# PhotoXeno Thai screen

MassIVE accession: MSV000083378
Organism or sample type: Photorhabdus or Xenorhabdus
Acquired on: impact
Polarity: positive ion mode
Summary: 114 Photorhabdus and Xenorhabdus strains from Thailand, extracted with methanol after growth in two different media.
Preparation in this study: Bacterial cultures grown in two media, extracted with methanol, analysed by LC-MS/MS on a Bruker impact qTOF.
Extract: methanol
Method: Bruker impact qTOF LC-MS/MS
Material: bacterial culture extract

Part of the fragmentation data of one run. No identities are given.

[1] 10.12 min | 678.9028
102.0665 (55%)
117.0902 (32%)
124.0799 (61%)
133.0854 (100%)
146.0930 (43%)
155.0987 (28%)
177.1122 (59%)
253.1540 (33%)
370.2330 (38%)
678.9072 (28%)

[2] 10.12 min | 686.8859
102.0662 (49%)
117.0904 (25%)
124.0799 (57%)
133.0853 (100%)
146.0929 (35%)
155.0981 (24%)
168.1071 (17%)
177.1120 (44%)
221.1375 (19%)
686.8921 (46%)

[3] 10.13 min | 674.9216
102.0664 (73%)
117.0897 (26%)
124.0801 (66%)
133.0853 (100%)
144.0761 (20%)
146.0929 (35%)
155.0985 (16%)
177.1122 (39%)
253.1546 (39%)
370.2335 (22%)

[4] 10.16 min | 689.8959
102.0664 (56%)
117.0902 (20%)
124.0799 (55%)
133.0853 (100%)
144.0764 (15%)
146.0934 (27%)
155.0988 (14%)
166.0900 (12%)
177.1126 (34%)
686.8927 (14%)

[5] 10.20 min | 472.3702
124.0796 (18%)
133.0863 (14%)
195.1120 (12%)
198.2213 (86%)
199.2260 (14%)
211.1431 (17%)
216.2323 (100%)
217.2349 (18%)
239.1376 (25%)
329.3150 (39%)

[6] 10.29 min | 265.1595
95.0842 (100%)
96.0872 (11%)
97.0979 (6%)
109.1004 (43%)
123.1164 (11%)
128.1423 (4%)
137.1320 (6%)
220.0903 (7%)
224.2374 (73%)
225.2401 (9%)

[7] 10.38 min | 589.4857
102.0665 (54%)
117.0904 (14%)
124.0799 (48%)
133.0853 (70%)
144.0758 (11%)
146.0932 (25%)
155.0988 (13%)
177.1117 (26%)
306.2401 (100%)
307.2430 (19%)

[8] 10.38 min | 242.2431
95.0853 (52%)
98.0599 (48%)
115.0540 (34%)
116.0549 (31%)
120.0807 (100%)
128.0639 (30%)
135.0946 (25%)
162.9415 (36%)
193.0965 (34%)
199.1225 (26%)

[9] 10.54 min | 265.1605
95.0844 (100%)
96.0875 (10%)
97.1000 (12%)
109.1002 (48%)
110.1031 (3%)
123.1166 (10%)
151.1463 (4%)
192.0932 (3%)
224.2365 (47%)
225.2418 (9%)

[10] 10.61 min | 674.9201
102.0664 (52%)
117.0901 (27%)
124.0798 (59%)
133.0852 (100%)
144.0760 (16%)
146.0931 (35%)
155.0984 (23%)
168.1070 (19%)
177.1120 (53%)
221.1384 (19%)

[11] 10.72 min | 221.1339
108.0203 (10%)
115.0533 (8%)
116.9713 (11%)
123.0926 (8%)
170.0349 (9%)
191.0847 (100%)
192.0904 (47%)
193.0926 (8%)
203.0869 (10%)
204.0961 (12%)

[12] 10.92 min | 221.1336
105.0673 (22%)
115.0023 (13%)
115.0531 (14%)
120.9969 (12%)
143.0458 (13%)
165.0703 (20%)
185.0547 (14%)
189.0707 (30%)
191.0857 (100%)
192.0941 (35%)

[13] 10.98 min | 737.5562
102.0664 (50%)
117.0903 (26%)
124.0802 (52%)
133.0854 (100%)
144.0766 (15%)
146.0932 (27%)
155.0988 (14%)
166.0902 (14%)
177.1122 (41%)
380.2772 (18%)

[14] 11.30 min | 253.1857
97.0262 (75%)
108.0132 (100%)
110.0955 (72%)
121.0761 (78%)
122.0257 (91%)
124.0395 (75%)
126.0535 (84%)
156.1696 (84%)
205.0897 (72%)
225.1372 (84%)
